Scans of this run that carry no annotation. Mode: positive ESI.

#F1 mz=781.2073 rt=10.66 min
{355.070, 100}
{356.072, 82}
{357.069, 44}
{223.069, 33}
{371.105, 33}
{359.027, 24}
{372.103, 23}
{429.088, 22}
{299.066, 22}
{225.062, 20}

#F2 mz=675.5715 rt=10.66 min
{357.280, 100}
{358.282, 24}
{339.273, 18}
{265.255, 13}
{283.266, 12}
{193.122, 9}
{247.244, 9}
{221.151, 7}
{284.269, 6}
{135.117, 6}

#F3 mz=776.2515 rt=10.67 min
{355.070, 100}
{371.102, 80}
{356.070, 39}
{429.091, 34}
{299.064, 34}
{223.065, 32}
{373.102, 22}
{359.033, 20}
{357.071, 20}
{372.099, 18}

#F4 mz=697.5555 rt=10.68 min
{695.520, 100}
{321.239, 24}
{323.252, 18}
{397.275, 18}
{695.385, 18}
{284.815, 16}
{226.953, 16}
{355.070, 15}
{325.179, 14}
{191.033, 14}

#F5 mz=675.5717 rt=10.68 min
{357.280, 100}
{358.281, 26}
{339.267, 13}
{265.252, 10}
{283.265, 10}
{109.102, 7}
{247.176, 7}
{135.118, 6}
{311.272, 6}
{275.205, 6}

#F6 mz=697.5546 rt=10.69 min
{695.523, 100}
{321.243, 27}
{397.288, 20}
{323.255, 19}
{196.867, 18}
{268.822, 16}
{326.787, 15}
{140.905, 14}
{356.072, 14}
{134.043, 14}

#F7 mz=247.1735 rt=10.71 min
{124.088, 100}
{148.087, 25}
{107.061, 15}
{83.062, 12}
{165.114, 9}
{125.088, 7}
{66.034, 4}
{163.967, 4}
{135.971, 3}
{108.063, 3}

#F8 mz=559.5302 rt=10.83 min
{107.970, 100}
{90.979, 96}
{80.948, 91}

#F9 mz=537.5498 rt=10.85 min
{282.280, 100}
{408.795, 26}
{299.306, 23}
{318.791, 23}
{426.799, 20}
{381.799, 19}
{471.797, 19}
{283.282, 18}
{336.800, 15}
{237.108, 11}

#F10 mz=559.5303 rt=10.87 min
{90.977, 100}
{284.820, 78}
{80.948, 72}
{132.988, 66}
{557.482, 57}
{351.179, 45}
{331.151, 43}
{184.894, 41}
{441.193, 39}

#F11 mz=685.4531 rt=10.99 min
{216.923, 100}
{80.947, 99}
{226.953, 64}
{90.977, 49}
{206.897, 49}
{271.123, 41}
{242.849, 38}
{307.120, 37}

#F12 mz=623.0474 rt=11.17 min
{540.005, 100}
{558.017, 46}
{477.992, 36}
{455.987, 23}
{415.976, 20}
{541.011, 19}
{475.996, 16}
{393.973, 15}
{413.976, 14}
{353.957, 8}

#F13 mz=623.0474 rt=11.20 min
{540.006, 100}
{558.017, 30}
{477.992, 28}
{475.999, 23}
{455.988, 23}
{393.974, 18}
{541.011, 17}
{415.971, 13}
{413.978, 11}
{395.966, 9}

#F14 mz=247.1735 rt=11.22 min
{124.087, 100}
{148.090, 15}
{107.062, 11}
{83.061, 8}
{125.091, 7}
{165.112, 6}
{135.970, 5}
{66.034, 4}

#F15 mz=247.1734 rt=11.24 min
{124.088, 100}
{148.089, 20}
{83.061, 12}
{125.091, 8}
{107.062, 8}
{165.112, 5}
{66.035, 3}

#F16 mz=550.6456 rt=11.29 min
{90.976, 100}
{191.066, 86}
{158.968, 83}
{199.070, 71}
{221.123, 69}
{547.339, 63}
{80.950, 60}
{237.125, 57}

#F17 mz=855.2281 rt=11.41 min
{226.952, 100}
{357.072, 85}
{355.071, 83}
{356.072, 80}
{223.062, 78}
{372.098, 53}
{431.094, 52}
{447.130, 51}
{371.097, 50}
{373.097, 45}

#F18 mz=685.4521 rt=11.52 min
{226.952, 100}
{216.926, 39}
{158.964, 29}
{90.979, 29}
{123.041, 28}
{252.855, 24}
{80.949, 22}
{423.175, 18}
{237.111, 17}
{304.986, 17}

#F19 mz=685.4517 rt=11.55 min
{216.924, 100}
{226.949, 69}
{158.964, 37}
{281.000, 27}
{410.854, 21}
{354.893, 21}
{345.000, 20}
{243.944, 19}
{330.842, 19}
{461.211, 19}

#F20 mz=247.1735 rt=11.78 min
{124.087, 100}
{148.087, 11}
{83.061, 10}
{107.061, 10}
{165.113, 7}
{125.091, 6}
{80.949, 4}

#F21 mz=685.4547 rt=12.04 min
{226.955, 100}
{216.924, 88}
{158.963, 47}
{218.918, 46}
{206.892, 43}
{90.975, 39}
{173.083, 36}
{519.255, 36}
{80.949, 34}
{319.139, 34}

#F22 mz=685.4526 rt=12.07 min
{216.923, 100}
{226.954, 46}
{243.945, 19}
{90.980, 19}
{132.988, 19}
{683.364, 18}
{268.959, 17}
{218.925, 16}

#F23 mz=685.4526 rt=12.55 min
{226.953, 100}
{216.922, 50}
{90.977, 48}
{158.966, 31}
{123.043, 22}
{80.947, 21}
{342.774, 19}
{82.946, 17}
{191.030, 17}
{243.942, 17}

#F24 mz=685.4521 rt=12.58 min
{216.923, 100}
{218.920, 60}
{226.948, 54}
{90.978, 26}
{158.965, 24}
{277.143, 24}
{410.763, 21}
{137.057, 19}
{355.041, 17}

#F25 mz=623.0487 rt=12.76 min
{540.007, 100}
{558.017, 45}
{226.954, 33}
{477.993, 24}
{455.984, 21}
{393.971, 20}
{413.978, 20}
{218.919, 20}
{541.007, 18}
{216.923, 18}

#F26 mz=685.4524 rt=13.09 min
{216.924, 100}
{226.952, 76}
{218.920, 39}
{200.952, 23}
{352.900, 18}
{158.966, 17}
{90.974, 11}
{344.868, 11}
{342.867, 10}
{148.981, 8}

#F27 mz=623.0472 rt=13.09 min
{540.007, 100}
{226.953, 43}
{216.924, 36}
{477.987, 29}
{455.990, 25}
{558.018, 24}
{158.965, 24}
{90.976, 15}
{413.975, 15}
{475.999, 13}

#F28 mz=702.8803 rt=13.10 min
{226.951, 100}
{362.927, 26}
{158.964, 24}
{430.912, 12}
{90.978, 9}
{216.924, 9}
{200.953, 8}
{294.941, 7}
{369.888, 5}
{363.924, 3}

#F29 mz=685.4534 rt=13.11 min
{216.921, 100}
{226.954, 68}
{218.919, 22}
{80.948, 17}
{90.976, 16}
{352.896, 13}
{158.962, 12}
{206.897, 8}
{227.952, 8}
{280.904, 8}

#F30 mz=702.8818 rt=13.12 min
{226.954, 100}
{362.927, 18}
{158.965, 15}
{294.941, 9}
{430.915, 7}
{216.925, 7}
{200.953, 6}
{90.978, 6}
{227.959, 3}

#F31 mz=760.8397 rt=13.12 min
{226.952, 100}
{216.924, 44}
{352.901, 26}
{362.925, 26}
{420.881, 21}
{158.964, 18}
{354.900, 12}
{422.887, 9}
{200.952, 9}
{101.071, 7}

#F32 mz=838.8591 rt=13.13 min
{226.953, 100}
{362.928, 83}
{430.913, 66}
{498.904, 23}
{566.891, 20}
{158.965, 13}
{227.954, 12}
{294.941, 11}
{216.923, 10}
{431.918, 10}

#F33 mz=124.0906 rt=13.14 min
{106.065, 100}
{121.088, 91}
{122.097, 76}
{120.082, 47}
{107.072, 46}
{79.055, 45}
{77.039, 39}
{80.051, 19}
{105.047, 13}
{96.051, 12}

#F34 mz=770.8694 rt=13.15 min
{226.952, 100}
{362.926, 39}
{430.914, 35}
{158.965, 12}
{294.940, 10}
{498.900, 8}
{227.958, 7}
{566.882, 4}
{90.977, 4}
{336.928, 4}

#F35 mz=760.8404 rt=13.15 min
{226.953, 100}
{352.898, 47}
{216.924, 43}
{420.879, 20}
{158.965, 18}
{362.929, 17}
{430.918, 12}
{354.893, 11}
{422.881, 10}
{284.910, 9}

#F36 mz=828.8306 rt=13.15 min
{226.954, 100}
{362.927, 62}
{420.884, 55}
{352.896, 51}
{216.923, 51}
{430.912, 31}
{422.886, 22}
{158.963, 20}
{556.854, 20}
{498.898, 18}

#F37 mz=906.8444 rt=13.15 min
{226.953, 100}
{362.928, 82}
{430.914, 77}
{498.902, 40}
{247.167, 30}
{566.888, 27}
{158.965, 21}
{634.874, 14}
{702.867, 11}
{124.090, 11}

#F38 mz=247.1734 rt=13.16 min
{124.088, 100}
{148.088, 15}
{107.061, 11}
{83.061, 7}
{125.090, 6}
{165.115, 3}
{66.034, 3}

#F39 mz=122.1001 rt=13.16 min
{106.066, 100}
{120.082, 39}
{77.039, 38}
{79.055, 37}
{107.072, 28}
{122.097, 25}
{105.046, 16}
{80.051, 8}
{78.035, 6}
{92.050, 5}

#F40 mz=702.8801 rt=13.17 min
{226.952, 100}
{362.927, 28}
{158.965, 12}
{90.977, 8}
{430.915, 8}
{294.937, 6}

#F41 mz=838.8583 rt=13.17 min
{226.952, 100}
{430.915, 88}
{362.928, 83}
{294.938, 21}
{498.900, 18}
{158.966, 13}
{566.887, 9}
{90.978, 6}
{363.931, 5}
{634.887, 4}

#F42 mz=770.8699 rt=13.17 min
{226.952, 100}
{362.928, 41}
{430.914, 25}
{158.964, 13}
{294.941, 8}
{498.894, 8}
{363.935, 5}
{90.977, 4}
{566.890, 4}
{227.954, 4}

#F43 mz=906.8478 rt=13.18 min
{430.915, 100}
{362.926, 72}
{226.952, 68}
{498.905, 31}
{247.169, 25}
{566.892, 23}
{294.943, 17}
{158.964, 14}
{431.918, 14}
{634.871, 11}

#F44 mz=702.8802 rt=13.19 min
{226.953, 100}
{362.928, 22}
{158.965, 13}
{430.913, 11}
{294.939, 5}

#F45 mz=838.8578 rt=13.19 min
{226.953, 100}
{362.927, 77}
{430.915, 74}
{498.903, 26}
{566.886, 19}
{294.941, 15}
{158.966, 8}
{363.929, 7}
{634.876, 7}
{431.917, 7}

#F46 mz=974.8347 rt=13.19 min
{430.912, 100}
{226.952, 69}
{566.887, 57}
{362.926, 43}
{158.965, 26}
{498.899, 24}
{634.880, 23}
{567.898, 16}
{442.865, 15}
{431.913, 14}

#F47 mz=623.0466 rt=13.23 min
{540.007, 100}
{477.989, 48}
{558.019, 40}
{475.995, 21}
{415.974, 18}
{393.968, 15}
{455.985, 14}
{413.978, 13}
{541.012, 12}
{457.991, 10}

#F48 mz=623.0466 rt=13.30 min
{540.005, 100}
{558.017, 35}
{477.990, 34}
{475.995, 18}
{455.988, 17}
{393.970, 16}
{413.976, 13}
{541.006, 12}
{415.974, 12}
{331.955, 8}

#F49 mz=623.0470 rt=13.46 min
{540.006, 100}
{477.990, 40}
{558.018, 33}
{393.970, 20}
{455.989, 19}
{475.995, 19}
{413.976, 12}
{415.974, 11}
{541.009, 10}
{331.953, 9}

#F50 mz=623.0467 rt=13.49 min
{540.006, 100}
{477.990, 38}
{558.016, 33}
{475.997, 16}
{393.972, 16}
{455.987, 15}
{415.972, 13}
{541.007, 12}
{413.976, 10}
{331.954, 8}

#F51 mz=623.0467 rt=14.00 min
{540.006, 100}
{477.989, 36}
{558.017, 35}
{393.971, 18}
{455.989, 18}
{475.994, 15}
{415.973, 14}
{541.010, 12}
{413.979, 9}
{331.955, 7}

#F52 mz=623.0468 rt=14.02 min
{623.046, 100}
{540.019, 76}
{478.002, 27}
{558.030, 24}
{455.998, 15}
{476.006, 14}
{393.980, 13}
{415.984, 11}
{541.024, 10}
{413.989, 9}

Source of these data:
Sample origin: Homo sapiens
Mass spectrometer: maXis
Preparation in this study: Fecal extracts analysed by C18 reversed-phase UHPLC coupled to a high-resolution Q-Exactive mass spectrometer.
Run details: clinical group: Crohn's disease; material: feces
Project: IBD Severity Part 2 Human Samples
Tags: Human, IBD, Fecal, Serum
